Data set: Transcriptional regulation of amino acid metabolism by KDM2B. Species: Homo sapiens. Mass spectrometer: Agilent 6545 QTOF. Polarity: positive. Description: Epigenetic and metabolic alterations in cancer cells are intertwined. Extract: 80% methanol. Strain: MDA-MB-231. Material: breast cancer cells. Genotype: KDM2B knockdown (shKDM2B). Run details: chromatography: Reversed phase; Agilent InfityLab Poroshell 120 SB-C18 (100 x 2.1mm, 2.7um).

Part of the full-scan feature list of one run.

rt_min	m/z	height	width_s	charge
11.89	184.1693	3.6e5	5	-
11.89	226.1797	2.2e5	5	-
11.89	317.2428	1.9e5	4	-
11.89	422.2375	1.7e5	13	-
11.89	259.1896	1.6e5	4	-
11.90	229.1428	3.6e5	7	-
11.90	252.1565	2.8e5	5	-
11.91	241.2269	2.6e5	10	-
11.91	380.2270	1.7e5	8	1
11.93	391.2696	9.5e5	5	1
11.93	374.2435	6.7e5	4	-
11.93	201.1482	3.2e5	6	-
11.93	288.2166	2.8e5	3	-
11.93	316.2475	2.7e5	13	-
11.93	235.1684	1.8e5	57	-
11.93	204.1592	1.5e5	7	-
11.93	218.1744	1.5e5	7	-
11.93	178.1222	1.4e5	6	-
11.94	589.7762	8.1e5	5	2
11.94	163.0752	4.7e5	7	1
11.94	215.1638	2.2e5	6	-
11.94	598.2898	1.8e5	5	2
11.95	246.1691	2.1e5	5	-
11.96	482.2347	1.4e6	4	1
11.96	158.0124	9.6e5	328	-
11.96	181.0380	5.8e5	42	-
11.96	260.1848	2.9e5	6	-
11.96	153.1270	1.7e5	17	-
11.97	837.5302	1.9e5	4	1
11.98	419.7708	1.5e5	5	-
12.00	331.2045	4.3e5	6	-
12.00	340.2227	3.4e5	4	-
12.00	522.2549	2.4e5	6	1
12.01	231.1488	2.1e5	5	-
12.02	213.1957	3.0e5	8	-
12.02	169.0857	2.1e5	21	-
12.03	191.1064	3.7e5	4	-
12.04	135.0801	1.0e6	6	-
12.04	288.1947	2.1e5	15	-
12.04	996.7350	1.6e5	4	-
12.04	996.5311	1.6e5	6	-
12.06	107.0493	7.0e5	5	-
12.06	259.2376	2.3e5	6	-
12.06	996.3345	2.2e5	4	-
12.06	822.8022	2.0e5	4	3
12.07	214.1797	9.8e5	4	1
12.07	158.1538	5.3e5	5	-
12.07	195.1375	1.4e5	104	-
12.08	239.1273	8.0e5	8	1
12.08	253.1067	7.4e5	5	1
12.08	284.1850	4.6e5	7	-
12.08	483.2204	3.1e5	4	1
12.11	716.4564	3.3e5	4	1
12.11	211.1324	1.4e5	40	-
12.13	197.1645	1.2e6	6	1
12.13	278.1960	1.8e5	3	-
12.13	261.1692	1.8e5	4	-
12.15	223.0959	1.2e6	5	1
12.15	306.1905	5.4e5	5	1
12.15	217.1220	2.8e5	4	-
12.15	334.2221	2.5e5	7	1
12.15	276.1800	2.0e5	17	-
12.15	289.1635	1.6e5	5	-
12.16	153.0906	1.6e5	13	-
12.19	157.1220	5.8e5	6	-
12.19	139.1114	5.8e5	6	1
12.19	203.1271	3.3e5	6	-
12.19	186.2213	2.4e5	6	-
12.20	251.1380	2.0e5	5	-
12.21	177.0068	1.4e5	25	-
12.21	436.2540	1.4e5	6	-
12.22	261.2527	9.9e5	4	-
12.22	198.1847	3.2e5	5	-
12.22	181.1582	1.9e5	3	-
12.22	173.1530	1.4e5	5	-
12.23	192.1378	1.0e6	5	1
12.23	236.2212	8.6e5	5	1
12.23	288.2164	5.0e5	5	-
12.23	243.1584	4.2e5	5	-
12.23	208.1904	3.6e5	5	-
12.23	260.1847	2.4e5	6	-
12.24	257.1738	5.6e5	5	-
12.24	274.2006	3.3e5	7	-
12.24	246.1691	1.5e5	6	-
12.24	234.2060	1.5e5	4	-
12.26	183.1489	3.7e5	6	-
12.26	384.2952	2.5e5	11	1
12.27	202.2158	5.0e5	4	-
12.27	270.2170	1.8e5	7	-
12.27	271.2372	1.5e5	4	-
12.28	229.1428	1.7e5	12	-
12.28	374.2535	1.4e5	35	-
12.29	181.0490	1.3e6	4	-
12.29	163.0386	1.2e6	5	-
12.29	304.2109	1.9e5	82	1
12.29	150.0264	1.9e5	3	-
12.29	266.1382	1.7e5	5	-
12.29	153.0906	1.5e5	3	-
12.30	213.1957	1.0e6	5	-
12.31	296.1855	3.4e5	4	-
12.31	203.1064	1.6e5	5	-
12.33	133.0793	1.3e6	50	-
12.33	179.0634	9.6e5	93	-
12.33	233.1169	4.0e5	5	-
12.35	234.1695	1.0e6	4	-
12.35	245.1739	7.5e5	5	-
12.35	217.1433	4.4e5	4	-
12.35	231.1587	3.9e5	4	-
12.35	326.1592	3.3e5	5	1
12.35	262.2367	3.2e5	5	1
12.35	127.0389	1.9e5	6	-
12.35	153.1270	1.8e5	7	-
12.36	290.1957	2.7e5	9	1
12.36	151.1113	1.9e5	57	-
12.36	275.2325	1.7e5	6	-
12.37	169.1220	5.6e5	6	-
12.37	269.1742	1.4e5	10	-
12.39	403.1018	1.5e5	4	-
12.40	420.1284	4.5e5	4	1
12.41	718.9057	1.9e5	5	2
12.42	257.2217	3.8e5	5	-
12.43	127.1116	2.3e5	4	-
12.43	264.2530	1.4e5	4	-
12.44	163.1325	2.0e5	27	-
12.44	213.1595	1.6e5	11	-
12.44	318.1908	1.5e5	17	-
12.46	197.1646	1.0e6	6	1
12.46	144.0653	2.1e5	313	-
12.47	475.2064	1.3e6	10	1
12.47	492.2330	6.5e5	10	1
12.47	520.2652	5.2e5	10	1
12.47	533.3259	5.1e5	5	1
12.47	273.0751	1.4e5	5	-
12.48	260.2215	4.0e5	6	1
12.48	229.1795	3.9e5	5	-
12.48	249.1482	3.5e5	6	1
12.48	215.1638	3.1e5	11	-
12.48	151.1479	2.9e5	5	-
12.48	267.2680	1.6e5	195	-
12.50	420.3183	4.3e5	130	-
12.50	134.9964	3.7e5	30	-
12.50	89.0794	2.4e5	30	-
12.50	193.1218	1.5e5	19	-
12.52	277.2479	5.6e5	5	1
12.53	324.1909	5.6e5	5	-
12.53	307.1648	3.2e5	3	1
12.53	352.2227	3.0e5	5	-
12.53	184.1693	2.5e5	5	-
12.54	332.2246	3.7e5	4	2
12.55	125.9862	4.0e5	334	-
12.55	228.1955	3.4e5	4	-
12.55	200.1642	1.8e5	6	-
12.56	298.2008	3.3e5	4	-
12.56	252.1588	1.5e5	5	-
12.57	195.1013	6.9e5	5	1
12.57	183.1377	5.1e5	6	1
12.60	436.2538	2.6e5	6	1
12.60	211.1687	1.5e5	15	-
12.61	340.1857	1.6e5	4	-
12.62	323.1592	3.6e5	5	-
12.62	255.2059	1.7e5	4	-
12.63	153.1271	2.1e5	29	-
12.64	253.1067	2.8e5	6	-
12.67	296.1854	1.3e6	4	1
12.67	793.5054	2.4e5	4	1
12.67	283.1533	1.7e5	6	-
12.68	381.2429	1.2e6	4	2
12.68	430.2603	5.3e5	4	2
12.68	265.1035	4.9e5	5	1
12.68	441.7981	3.4e5	5	2
12.68	573.3735	1.6e5	4	1
12.69	249.1480	2.7e5	6	-
12.70	225.1958	4.0e5	4	-
12.70	185.1534	3.1e5	28	-
12.74	197.1646	1.4e6	6	1
12.75	300.2159	1.1e6	5	1
12.75	182.9850	3.7e5	436	-
12.75	195.1376	1.8e5	13	-
12.75	270.2055	1.6e5	7	-
12.77	135.0802	3.2e5	12	-
12.77	332.2060	1.7e5	15	-
12.77	246.2423	1.4e5	9	-
12.78	186.1485	1.9e5	5	-
12.78	290.1958	1.8e5	10	-
12.78	299.1612	1.7e5	7	-
12.78	399.3799	1.6e5	26	-
12.80	201.1956	2.3e5	3	-
12.80	525.2189	1.5e5	8	1
12.81	315.2997	5.0e5	3	-
12.81	508.1923	2.7e5	10	1
12.81	318.2271	1.4e5	7	-
12.82	231.1588	2.5e5	5	-
12.82	217.1430	2.0e5	6	-
12.83	94.0654	2.2e5	233	-
12.83	89.1158	2.1e5	15	-
12.84	288.1949	2.4e5	64	-
12.85	211.1800	8.1e5	8	1
12.85	398.8780	2.1e5	39	-
12.85	414.2115	1.9e5	4	-
12.85	479.3584	1.8e5	5	1
